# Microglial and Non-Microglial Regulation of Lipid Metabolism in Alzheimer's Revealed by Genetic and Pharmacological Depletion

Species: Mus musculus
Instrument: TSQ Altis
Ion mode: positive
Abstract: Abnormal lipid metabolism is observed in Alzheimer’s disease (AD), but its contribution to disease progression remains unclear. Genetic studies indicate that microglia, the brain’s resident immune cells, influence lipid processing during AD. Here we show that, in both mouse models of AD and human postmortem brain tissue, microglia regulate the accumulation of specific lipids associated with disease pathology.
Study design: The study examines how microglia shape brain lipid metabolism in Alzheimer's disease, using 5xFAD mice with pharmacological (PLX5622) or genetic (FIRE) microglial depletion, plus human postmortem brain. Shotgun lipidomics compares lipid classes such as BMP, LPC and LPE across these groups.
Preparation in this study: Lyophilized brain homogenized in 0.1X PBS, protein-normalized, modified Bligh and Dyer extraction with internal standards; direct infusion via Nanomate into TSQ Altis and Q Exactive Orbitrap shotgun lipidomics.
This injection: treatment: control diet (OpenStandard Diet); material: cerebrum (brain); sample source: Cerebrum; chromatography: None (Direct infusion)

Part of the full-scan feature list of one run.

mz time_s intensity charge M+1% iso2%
978.8 324 7.9e4 - - -
883.7 325 1.1e5 - - -
689.9 325 1.1e5 - - -
873.4 325 1.0e5 - - -
699.8 325 9.9e4 - - -
937.4 325 9.1e4 - - -
987.7 325 8.8e4 - - -
936.4 325 8.4e4 - - -
975.9 325 8.3e4 - - -
977.7 325 6.9e4 - - -
609.6 325 1.2e5 - - -
879.3 325 1.0e5 - - -
876.3 325 8.2e4 - - -
924.6 325 8.2e4 - - -
954.6 325 8.0e4 - - -
911.2 325 7.4e4 - - -
882.5 326 1.1e5 - - -
920.0 326 1.0e5 - - -
619.7 326 9.6e4 - - -
917.8 326 9.5e4 - - -
628.6 326 9.1e4 - - -
968.1 326 8.2e4 - - -
948.6 326 8.2e4 - - -
923.4 326 7.8e4 - - -
963.1 326 7.6e4 - - -
960.1 326 7.5e4 - - -
958.3 326 7.0e4 - - -
957.7 327 1.2e5 - - -
664.2 327 1.1e5 - - -
648.9 327 9.3e4 - - -
608.5 327 9.2e4 - - -
876.5 327 8.7e4 - - -
939.0 327 8.4e4 - - -
851.9 327 8.1e4 - - -
951.2 327 6.2e4 - - -
921.9 328 9.3e4 - - -
993.8 328 8.7e4 - - -
977.0 328 6.8e4 - - -
964.5 329 9.9e4 1 95 -
960.7 329 9.9e4 - - -
702.1 329 8.9e4 - - -
726.0 329 1.2e5 - - -
612.5 329 1.1e5 - - -
712.2 329 1.0e5 - - -
704.7 329 1.0e5 - - -
621.8 329 9.4e4 - - -
932.9 329 7.2e4 - - -
945.6 329 7.0e4 - - -
829.1 330 1.2e5 - - -
610.1 330 8.9e4 - - -
955.4 330 8.0e4 - - -
955.8 331 1.1e5 - - -
662.7 331 1.1e5 - - -
709.9 331 9.5e4 - - -
928.5 331 8.5e4 - - -
851.0 331 8.5e4 - - -
906.5 331 7.9e4 - - -
933.4 331 7.2e4 - - -
823.2 332 1.1e5 - - -
843.2 332 1.1e5 - - -
825.3 332 1.1e5 - - -
878.6 332 1.0e5 - - -
902.0 332 9.1e4 - - -
923.3 332 9.0e4 - - -
617.9 332 8.2e4 - - -
979.2 332 8.0e4 - - -
874.3 332 7.6e4 - - -
888.1 333 9.3e4 - - -
938.8 333 8.3e4 - - -
728.4 333 1.2e5 - - -
930.4 333 8.9e4 - - -
982.4 333 6.7e4 - - -
635.6 334 1.1e5 - - -
638.7 334 9.6e4 - - -
945.2 334 9.2e4 - - -
620.0 334 9.2e4 - - -
931.0 334 8.2e4 - - -
878.3 334 8.2e4 - - -
951.2 334 6.9e4 - - -
924.7 334 5.6e4 - - -
985.9 335 1.1e5 - - -
973.0 335 1.1e5 - - -
663.5 335 9.7e4 - - -
903.1 335 9.7e4 - - -
652.8 335 8.8e4 - - -
871.9 335 8.7e4 - - -
640.2 335 7.9e4 - - -
905.2 336 9.9e4 1 84 -
864.3 336 9.6e4 - - -
668.2 336 9.6e4 - - -
641.6 336 8.8e4 - - -
876.2 336 8.7e4 - - -
967.3 336 8.1e4 - - -
977.3 336 7.5e4 - - -
636.5 337 9.9e4 - - -
910.8 337 9.0e4 - - -
979.6 337 9.0e4 - - -
730.0 337 8.0e4 - - -
634.1 337 7.6e4 - - -
994.0 337 6.5e4 - - -
874.0 337 1.1e5 - - -
624.1 337 9.8e4 - - -
606.5 337 9.4e4 - - -
963.3 337 6.6e4 - - -
718.7 338 1.2e5 - - -
634.4 338 1.0e5 - - -
949.0 338 7.1e4 - - -
851.5 339 1.2e5 - - -
684.1 339 1.1e5 - - -
884.6 339 1.1e5 - - -
949.7 339 9.2e4 - - -
999.4 339 9.0e4 - - -
912.2 339 8.3e4 - - -
838.9 340 1.1e5 - - -
961.7 340 8.9e4 - - -
972.5 340 8.5e4 - - -
991.2 340 8.3e4 - - -
850.2 340 8.2e4 - - -
994.7 340 7.7e4 - - -
993.1 340 7.5e4 - - -
712.8 341 1.1e5 1 46 -
670.1 341 1.1e5 - - -
620.8 341 1.1e5 - - -
645.0 341 1.1e5 - - -
875.7 341 1.0e5 - - -
858.2 341 1.0e5 - - -
668.5 341 9.3e4 - - -
987.1 341 8.9e4 - - -
988.0 341 8.9e4 1 70 -
882.1 341 6.9e4 - - -
963.6 341 1.1e5 - - -
671.7 341 1.0e5 - - -
900.0 341 9.9e4 - - -
938.4 341 8.4e4 - - -
936.3 341 8.3e4 - - -
976.5 341 7.8e4 1 81 -
607.6 341 6.1e4 - - -
894.0 341 5.8e4 - - -
906.4 342 1.2e5 - - -
655.4 342 1.1e5 - - -
665.3 342 1.1e5 - - -
863.5 342 1.1e5 - - -
934.9 342 1.0e5 - - -
879.6 342 8.6e4 - - -
975.9 342 8.0e4 - - -
862.5 343 1.1e5 - - -
648.1 343 9.9e4 - - -
692.0 343 9.7e4 - - -
980.2 343 7.5e4 - - -
699.1 344 1.2e5 - - -
857.3 344 1.2e5 - - -
640.8 344 1.2e5 - - -
664.1 344 1.0e5 - - -
966.2 344 9.7e4 - - -
926.9 344 9.6e4 - - -
877.1 344 9.6e4 - - -
860.3 345 1.0e5 - - -
939.3 345 9.1e4 - - -
895.2 345 8.5e4 - - -
919.0 345 6.3e4 - - -
995.6 345 1.1e5 - - -
954.3 345 1.1e5 - - -
992.4 345 9.1e4 - - -
901.4 345 8.2e4 - - -
958.3 345 8.0e4 - - -
964.1 345 7.8e4 - - -
969.1 346 1.1e5 - - -
927.8 346 1.0e5 - - -
965.7 346 9.5e4 - - -
904.3 346 9.0e4 - - -
971.8 346 8.7e4 - - -
911.3 346 7.4e4 - - -
996.2 346 7.3e4 - - -
881.1 347 8.3e4 - - -
953.7 347 7.8e4 - - -
981.6 347 7.3e4 - - -
861.9 347 7.2e4 - - -
845.8 348 1.1e5 - - -
600.9 348 1.1e5 - - -
877.7 348 1.1e5 - - -
939.5 348 1.1e5 - - -
997.4 348 8.6e4 1 84 -
876.1 348 8.6e4 - - -
620.0 348 7.1e4 - - -
652.3 349 1.2e5 - - -
872.3 349 1.1e5 - - -
614.7 349 1.0e5 - - -
920.9 349 8.8e4 - - -
678.0 349 7.6e4 - - -
925.3 349 7.4e4 - - -
686.0 349 1.2e5 - - -
708.1 349 1.1e5 - - -
688.2 349 1.1e5 - - -
636.5 349 1.0e5 - - -
879.2 349 9.4e4 - - -
925.7 349 8.9e4 1 88 -
918.6 349 8.2e4 - - -
715.0 350 1.2e5 - - -
652.9 350 1.2e5 - - -
853.7 350 1.2e5 - - -
